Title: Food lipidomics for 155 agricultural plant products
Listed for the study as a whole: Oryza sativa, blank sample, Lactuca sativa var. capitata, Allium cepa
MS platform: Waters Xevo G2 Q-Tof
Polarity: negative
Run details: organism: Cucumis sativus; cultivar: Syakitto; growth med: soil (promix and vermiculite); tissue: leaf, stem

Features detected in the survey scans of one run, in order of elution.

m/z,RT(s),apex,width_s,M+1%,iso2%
144.8824,578,2.7e2,1,-,-
320.7227,578,3.8e2,4,-,-
672.4567,579,3.1e2,2,-,-
778.4398,579,2.4e2,1,-,-
938.5495,579,2.4e2,4,-,-
755.4379,579,2.1e2,2,-,-
219.8402,579,3.0e2,2,-,-
732.4336,579,2.7e2,2,-,-
734.4654,580,2.5e2,2,-,-
159.9767,580,3.6e2,2,-,-
756.4320,580,2.2e2,2,-,-
144.8812,580,6.9e2,1,-,-
951.5175,581,4.3e2,1,-,-
142.8814,581,3.3e2,3,-,-
150.0679,581,2.5e2,1,-,-
954.5425,581,2.1e2,2,-,-
694.4568,581,4.4e2,2,-,-
130.0414,581,2.6e2,2,-,-
754.4318,582,5.1e2,2,-,-
180.8626,582,2.6e2,2,-,-
134.8987,582,2.1e2,1,-,-
732.4501,583,2.5e2,3,-,-
257.8197,583,3.3e2,1,-,-
187.9421,583,2.8e2,2,-,-
324.7210,583,2.0e2,2,-,-
134.0379,583,3.2e2,6,-,-
733.4385,583,1.9e2,2,-,-
199.8074,584,4.1e2,2,-,-
219.8489,584,3.2e2,2,-,-
107.0223,584,2.1e2,2,-,-
938.5315,584,6.2e2,4,-,-
130.0394,585,4.0e2,1,-,-
819.5304,585,2.0e2,2,-,-
939.5278,585,3.3e2,2,-,-
160.0503,585,2.5e2,2,-,-
123.0575,585,3.0e2,2,-,-
144.8835,585,2.6e2,1,-,-
199.8042,585,2.4e2,1,-,-
756.4556,586,2.8e2,3,-,-
695.4656,586,6.0e2,6,-,-
320.7153,586,4.5e2,1,-,-
672.4725,586,3.2e2,6,-,-
953.5099,586,3.9e2,2,-,-
159.9724,586,3.4e2,2,-,-
757.4543,587,2.8e2,2,-,-
124.0537,587,2.6e2,9,-,-
670.4566,587,5.2e2,4,-,-
146.9689,587,4.1e2,3,-,-
734.4627,587,3.3e2,2,-,-
144.8799,587,2.5e2,3,-,-
257.8261,587,2.2e2,2,-,-
694.4594,587,3.4e2,3,-,-
732.4455,588,3.2e2,4,-,-
199.8042,588,3.0e2,4,-,-
121.0417,588,2.5e2,3,-,-
299.2017,588,6.5e2,3,-,-
148.0534,588,2.7e2,5,-,-
756.4407,588,2.2e2,1,-,-
146.9648,588,4.5e2,1,-,-
180.8596,589,2.2e2,3,-,-
187.9436,589,2.2e2,4,-,-
146.9688,589,3.4e2,2,-,-
937.5334,590,6.9e2,6,-,-
951.5170,590,4.4e2,6,-,-
197.8107,590,5.8e2,6,-,-
106.0418,590,3.3e2,6,-,-
754.4315,590,2.9e2,5,-,-
142.8820,591,3.2e2,3,-,-
257.8177,591,3.1e2,2,-,-
123.0522,591,2.8e2,1,-,-
691.4361,591,7.6e2,5,51,-
1003.8493,591,4.2e2,2,-,-
951.4968,591,3.2e2,2,81,-
127.0505,592,2.7e2,2,-,-
697.4811,592,2.0e2,2,-,-
219.8452,592,4.1e2,2,-,-
187.9401,592,2.2e2,3,-,-
322.7111,592,2.8e2,3,-,-
485.2786,592,2.4e2,2,-,-
102.9340,592,1.9e2,2,-,-
1472.9541,593,2.4e2,2,-,-
672.4835,593,3.9e2,2,-,-
694.4674,593,2.7e2,2,-,-
123.0553,593,5.9e2,1,-,-
159.9743,593,2.0e2,2,-,-
134.8964,594,2.7e2,3,-,-
953.5180,594,2.5e2,2,-,-
157.9321,594,2.1e2,3,-,-
695.4649,594,5.9e2,9,-,-
101.9354,594,3.2e2,2,-,-
754.4250,594,2.3e2,2,-,-
195.8122,594,6.1e2,11,-,-
288.7546,594,2.5e2,3,-,-
939.5401,594,3.3e2,2,-,-
756.4598,594,2.8e2,3,-,-
148.0503,594,2.0e2,3,-,-
162.8930,595,2.0e2,2,-,-
320.7211,595,3.4e2,4,-,-
134.0389,595,2.4e2,4,-,-
692.4378,596,3.5e2,3,-,-
148.0534,596,2.8e2,1,-,-
754.4362,596,4.0e2,2,-,-
758.4555,596,2.0e2,2,-,-
106.0403,596,2.0e2,1,-,-
694.4601,596,4.0e2,4,-,-
809.5010,597,3.9e2,2,-,-
820.5378,597,3.8e2,2,-,-
836.5239,597,2.7e2,1,-,-
670.4536,597,5.3e2,10,-,-
146.9651,597,3.2e2,4,-,-
101.9298,597,3.0e2,2,-,-
938.5329,598,7.7e2,3,71,-
951.5307,598,5.4e2,2,59,-
197.8092,598,7.8e2,3,-,-
199.8055,598,2.4e2,2,-,-
695.4438,599,3.7e2,4,-,-
146.0376,599,2.6e2,2,-,-
696.4754,599,2.1e2,3,-,-
692.4330,599,3.3e2,2,-,-
696.4606,599,2.8e2,5,-,-
732.4374,599,5.5e2,1,-,-
130.0410,599,2.2e2,4,-,-
159.9814,599,2.0e2,3,-,-
299.2016,600,5.8e2,7,-,-
123.0559,600,3.1e2,1,-,-
322.7147,600,4.1e2,6,-,-
187.9454,600,2.2e2,8,-,-
951.5170,601,4.1e2,7,-,-
755.4498,601,2.5e2,2,-,-
219.8463,601,2.4e2,6,-,-
734.4579,601,2.6e2,2,-,-
670.4510,601,5.0e2,1,-,-
672.4759,601,4.1e2,2,-,-
142.8854,601,3.9e2,3,-,-
695.4743,602,3.9e2,3,-,-
319.2312,602,2.0e2,3,-,-
320.7177,602,3.8e2,2,-,-
691.4323,602,7.4e2,8,-,-
937.5327,602,5.4e2,3,94,-
756.4559,602,2.4e2,2,-,-
123.0600,602,2.4e2,3,-,-
485.2897,602,2.3e2,2,-,-
124.0525,603,2.2e2,2,-,-
732.4518,603,3.7e2,2,-,-
134.0362,603,2.7e2,3,-,-
757.4495,603,1.9e2,3,-,-
299.2021,604,6.2e2,3,-,-
672.4584,604,3.5e2,2,-,-
696.4622,604,2.5e2,2,-,-
694.4552,604,3.4e2,3,-,-
221.8439,604,2.0e2,3,-,-
130.0349,604,2.0e2,3,-,-
199.8000,605,3.6e2,2,-,-
182.8325,605,2.2e2,2,-,-
195.8113,605,6.5e2,1,-,-
146.9657,605,4.1e2,3,-,-
322.7173,605,4.0e2,3,-,-
732.4433,605,3.4e2,3,-,-
320.7143,605,3.5e2,2,-,-
754.4308,606,5.3e2,4,-,-
694.4547,606,3.9e2,4,-,-
159.9772,606,2.6e2,4,-,-
199.8050,606,3.1e2,2,-,-
734.4607,606,2.3e2,2,-,-
185.9139,606,2.0e2,2,-,-
937.5403,607,5.9e2,3,-,-
138.0214,607,2.7e2,2,-,-
142.8820,608,5.3e2,2,-,-
148.0543,608,2.9e2,3,-,-
124.0516,608,2.4e2,2,-,-
221.8441,608,2.2e2,4,-,-
144.8818,608,5.4e2,2,-,-
756.4420,608,2.7e2,3,-,-
139.0082,608,2.4e2,2,-,-
288.7555,608,1.9e2,3,-,-
176.8423,608,6.9e2,2,-,-
695.4649,608,6.1e2,16,-,-
322.7111,608,4.2e2,2,-,-
101.9394,608,2.2e2,2,-,-
693.4546,609,7.4e2,5,-,-
670.4494,609,6.0e2,3,-,-
182.8359,609,2.6e2,2,-,-
231.9314,609,2.4e2,2,-,-
102.9321,609,2.2e2,3,-,-
938.5404,609,5.0e2,4,-,-
123.0590,609,2.5e2,4,-,-
756.4474,610,3.6e2,2,-,-
754.4178,610,3.1e2,3,-,-
952.5144,610,3.0e2,7,-,-
195.8130,610,3.3e2,4,-,-
696.4691,610,2.6e2,5,-,-
322.7173,611,4.8e2,3,-,-
159.9758,611,4.0e2,2,-,-
692.4318,611,2.5e2,2,-,-
130.0413,611,2.3e2,1,-,-
670.4536,611,6.2e2,14,-,-
299.2039,611,5.4e2,10,-,-
107.0243,611,2.4e2,3,-,-
181.9351,612,3.1e2,2,-,-
255.8238,612,2.0e2,2,-,-
